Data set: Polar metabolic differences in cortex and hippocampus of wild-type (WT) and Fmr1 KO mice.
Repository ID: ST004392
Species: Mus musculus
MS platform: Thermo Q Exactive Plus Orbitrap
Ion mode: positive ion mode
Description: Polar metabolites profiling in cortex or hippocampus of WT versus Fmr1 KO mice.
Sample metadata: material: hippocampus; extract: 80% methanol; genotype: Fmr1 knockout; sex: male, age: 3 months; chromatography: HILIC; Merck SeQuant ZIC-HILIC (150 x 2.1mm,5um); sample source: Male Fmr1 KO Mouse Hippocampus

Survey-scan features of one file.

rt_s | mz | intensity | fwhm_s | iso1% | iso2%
460 | 738.680 | 1.2e5 | 10 | - | -
460 | 340.198 | 1.0e5 | 22 | - | -
460 | 639.973 | 8.0e4 | 12 | - | -
460 | 125.038 | 7.6e4 | 23 | - | -
460 | 351.158 | 7.0e4 | 10 | - | -
462 | 248.113 | 4.7e5 | 17 | - | -
462 | 766.661 | 1.3e5 | 20 | - | -
462 | 715.351 | 9.2e4 | 16 | - | -
462 | 401.214 | 7.9e4 | 13 | - | -
463 | 176.128 | 3.9e5 | 17 | - | -
465 | 219.097 | 3.2e5 | 14 | - | -
465 | 147.065 | 8.7e4 | 15 | - | -
466 | 362.101 | 4.8e5 | 16 | - | -
466 | 263.074 | 4.5e5 | 19 | - | -
466 | 402.094 | 4.4e5 | 16 | - | -
466 | 314.084 | 2.6e5 | 14 | - | -
466 | 350.101 | 1.4e5 | 20 | - | -
466 | 187.108 | 1.3e5 | 13 | - | -
466 | 183.086 | 1.2e5 | 7 | - | -
466 | 418.068 | 1.1e5 | 10 | - | -
466 | 889.321 | 1.1e5 | 20 | - | -
467 | 349.117 | 4.5e5 | 20 | - | -
467 | 174.076 | 4.3e5 | 14 | - | -
467 | 308.091 | 4.1e5 | 40 | - | -
467 | 276.191 | 3.4e5 | 12 | - | -
467 | 688.893 | 3.1e5 | 14 | - | -
467 | 173.092 | 2.4e5 | 13 | - | -
467 | 766.590 | 2.3e5 | 13 | - | -
467 | 825.558 | 2.1e5 | 7 | - | -
467 | 688.114 | 1.6e5 | 13 | - | -
467 | 792.835 | 1.4e5 | 12 | - | -
467 | 337.160 | 1.1e5 | 7 | - | -
469 | 689.124 | 4.3e5 | 17 | - | -
469 | 247.140 | 2.1e5 | 14 | - | -
469 | 290.134 | 1.9e5 | 13 | - | -
469 | 192.050 | 1.9e5 | 48 | - | -
469 | 825.634 | 1.9e5 | 13 | - | -
469 | 128.071 | 1.8e5 | 16 | - | -
470 | 355.170 | 4.3e5 | 10 | - | -
472 | 296.066 | 3.8e5 | 14 | - | -
472 | 194.102 | 2.1e5 | 7 | - | -
472 | 844.712 | 1.8e5 | 10 | - | -
473 | 688.970 | 5.8e5 | 13 | - | -
473 | 265.085 | 4.0e5 | 24 | - | -
473 | 746.132 | 3.9e5 | 14 | - | -
473 | 361.087 | 3.8e5 | 17 | - | -
473 | 258.132 | 3.2e5 | 14 | - | -
473 | 559.157 | 3.0e5 | 9 | - | -
473 | 639.902 | 2.9e5 | 7 | - | -
473 | 121.029 | 2.2e5 | 12 | - | -
473 | 256.081 | 1.4e5 | 13 | - | -
473 | 286.139 | 1.2e5 | 13 | - | -
476 | 746.217 | 4.6e5 | 7 | - | -
476 | 132.048 | 3.4e5 | 6 | - | -
476 | 283.110 | 2.0e5 | 11 | - | -
478 | 125.000 | 5.1e5 | 13 | - | -
478 | 426.047 | 4.8e5 | 14 | - | -
478 | 895.357 | 4.0e5 | 11 | - | -
479 | 768.121 | 5.8e5 | 24 | - | -
479 | 86.097 | 4.8e5 | 9 | - | -
479 | 333.569 | 2.6e5 | 19 | - | -
479 | 258.080 | 1.9e5 | 11 | - | -
480 | 262.102 | 3.1e5 | 14 | - | -
480 | 72.055 | 2.4e5 | 13 | - | -
482 | 106.087 | 2.7e5 | 20 | - | -
486 | 665.117 | 5.3e5 | 28 | - | -
489 | 154.059 | 5.8e5 | 16 | - | -
489 | 87.079 | 4.5e5 | 26 | - | -
493 | 525.284 | 5.2e5 | 9 | - | -
497 | 115.063 | 3.2e5 | 24 | - | -
500 | 249.155 | 5.1e5 | 30 | - | -
502 | 72.056 | 5.1e5 | 23 | - | -
503 | 814.143 | 2.4e5 | 13 | - | -
504 | 426.047 | 3.0e5 | 8 | - | -
506 | 230.095 | 3.9e5 | 16 | - | -
506 | 367.149 | 3.5e5 | 14 | - | -
507 | 272.091 | 3.8e5 | 8 | - | -
507 | 397.105 | 1.8e5 | 10 | - | -
507 | 92.017 | 1.5e5 | 7 | - | -
509 | 746.382 | 3.7e5 | 17 | - | -
509 | 189.123 | 2.9e5 | 13 | - | -
509 | 112.040 | 2.9e5 | 14 | - | -
509 | 173.092 | 2.6e5 | 8 | - | -
509 | 647.134 | 2.4e5 | 11 | - | -
509 | 425.044 | 2.3e5 | 21 | - | -
510 | 689.277 | 4.3e5 | 11 | - | -
510 | 171.076 | 4.1e5 | 23 | - | -
510 | 85.042 | 2.0e5 | 16 | - | -
512 | 130.035 | 5.2e5 | 8 | - | -
512 | 130.041 | 2.0e5 | 10 | - | -
512 | 125.976 | 1.4e5 | 11 | - | -
513 | 127.019 | 5.1e5 | 17 | - | -
513 | 167.048 | 3.5e5 | 16 | - | -
513 | 503.061 | 3.2e5 | 10 | - | -
513 | 746.300 | 2.8e5 | 17 | - | -
513 | 152.037 | 2.7e5 | 11 | - | -
513 | 160.108 | 2.2e5 | 11 | - | -
513 | 95.061 | 1.6e5 | 13 | - | -
514 | 751.092 | 4.0e5 | 11 | - | -
514 | 698.663 | 2.8e5 | 14 | - | -
514 | 95.013 | 2.2e5 | 11 | - | -
514 | 398.032 | 1.9e5 | 11 | - | -
514 | 189.018 | 1.7e5 | 18 | - | -
514 | 156.065 | 1.4e5 | 8 | - | -
516 | 202.071 | 6.3e5 | 21 | - | -
516 | 104.067 | 4.0e5 | 6 | - | -
516 | 433.105 | 1.2e5 | 16 | - | -
517 | 172.060 | 3.3e5 | 20 | - | -
517 | 278.124 | 3.2e5 | 17 | - | -
517 | 604.128 | 1.8e5 | 8 | - | -
519 | 148.004 | 6.1e5 | 23 | - | -
519 | 523.103 | 4.6e5 | 11 | - | -
519 | 683.133 | 3.6e5 | 17 | - | -
519 | 308.107 | 2.9e5 | 17 | - | -
519 | 479.114 | 1.8e5 | 8 | - | -
519 | 245.059 | 1.7e5 | 17 | - | -
519 | 177.039 | 1.5e5 | 10 | - | -
520 | 106.078 | 1.6e5 | 17 | - | -
520 | 273.075 | 1.6e5 | 11 | - | -
520 | 130.086 | 1.5e5 | 10 | - | -
520 | 229.085 | 1.2e5 | 8 | - | -
520 | 200.184 | 1.2e5 | 17 | - | -
521 | 104.067 | 6.1e5 | 7 | - | -
521 | 162.022 | 4.3e5 | 23 | - | -
521 | 210.087 | 2.9e5 | 17 | - | -
521 | 104.060 | 2.7e5 | 20 | - | -
521 | 291.064 | 1.8e5 | 30 | - | -
521 | 266.123 | 1.2e5 | 14 | - | -
521 | 474.378 | 1.1e5 | 10 | - | -
523 | 104.036 | 1.3e5 | 17 | - | -
523 | 87.036 | 1.1e5 | 14 | - | -
524 | 105.068 | 5.2e5 | 17 | - | -
524 | 87.042 | 4.4e5 | 7 | - | -
524 | 813.960 | 3.8e5 | 8 | - | -
524 | 384.114 | 3.1e5 | 20 | - | -
524 | 129.139 | 1.7e5 | 43 | - | -
524 | 129.102 | 1.4e5 | 66 | - | -
524 | 290.080 | 1.3e5 | 23 | - | -
526 | 87.047 | 4.5e5 | 13 | - | -
526 | 814.140 | 3.7e5 | 20 | - | -
526 | 184.098 | 2.6e5 | 23 | - | -
526 | 308.076 | 2.4e5 | 14 | - | -
526 | 142.032 | 2.0e5 | 17 | - | -
526 | 76.022 | 2.0e5 | 24 | - | -
527 | 298.096 | 3.4e5 | 17 | - | -
527 | 119.090 | 3.1e5 | 35 | - | -
527 | 70.037 | 2.7e5 | 18 | - | -
527 | 102.128 | 1.3e5 | 23 | - | -
527 | 77.022 | 1.2e5 | 16 | - | -
527 | 82.066 | 1.0e5 | 7 | - | -
528 | 689.124 | 4.0e5 | 16 | - | -
528 | 128.071 | 2.7e5 | 28 | - | -
528 | 688.815 | 2.5e5 | 14 | - | -
528 | 217.066 | 2.3e5 | 16 | - | -
528 | 346.046 | 2.1e5 | 18 | - | -
528 | 269.211 | 1.3e5 | 13 | - | -
530 | 86.063 | 3.7e5 | 14 | - | -
530 | 184.055 | 3.0e5 | 25 | - | -
530 | 315.142 | 3.0e5 | 21 | - | -
530 | 491.156 | 2.7e5 | 17 | - | -
530 | 825.786 | 2.6e5 | 13 | - | -
530 | 91.029 | 1.3e5 | 11 | - | -
531 | 198.053 | 5.2e5 | 21 | - | -
531 | 104.075 | 4.3e5 | 23 | - | -
531 | 79.042 | 4.1e5 | 27 | - | -
531 | 401.139 | 3.4e5 | 18 | - | -
531 | 166.063 | 3.3e5 | 11 | - | -
533 | 427.105 | 2.4e5 | 11 | - | -
533 | 309.129 | 1.4e5 | 16 | - | -
534 | 70.029 | 3.7e5 | 27 | - | -
534 | 263.054 | 2.2e5 | 24 | - | -
534 | 264.047 | 1.9e5 | 24 | - | -
534 | 102.092 | 1.8e5 | 96 | - | -
534 | 443.134 | 1.8e5 | 20 | - | -
534 | 112.112 | 1.5e5 | 48 | - | -
536 | 688.892 | 3.0e5 | 30 | - | -
536 | 170.093 | 1.7e5 | 7 | - | -
536 | 120.066 | 1.6e5 | 43 | - | -
537 | 130.046 | 3.8e5 | 18 | - | -
537 | 184.057 | 3.3e5 | 13 | - | -
537 | 238.045 | 2.4e5 | 16 | - | -
537 | 611.102 | 1.7e5 | 20 | - | -
537 | 424.195 | 1.5e5 | 7 | - | -
537 | 84.081 | 1.2e5 | 8 | - | -
538 | 185.110 | 5.5e5 | 10 | - | -
538 | 395.161 | 1.7e5 | 11 | - | -
538 | 228.232 | 1.5e5 | 167 | - | -
538 | 187.081 | 1.5e5 | 24 | - | -
538 | 285.119 | 1.3e5 | 16 | - | -
540 | 131.034 | 5.6e5 | 23 | - | -
540 | 184.100 | 5.4e5 | 17 | - | -
540 | 146.165 | 5.0e5 | 67 | - | -
540 | 184.047 | 4.0e5 | 16 | - | -
540 | 184.051 | 3.4e5 | 17 | - | -
540 | 168.044 | 3.3e5 | 16 | - | -
540 | 184.089 | 3.1e5 | 13 | - | -
540 | 183.992 | 2.7e5 | 20 | - | -
540 | 98.024 | 2.4e5 | 24 | - | -
540 | 618.448 | 2.2e5 | 8 | - | -
540 | 263.049 | 1.6e5 | 27 | - | -
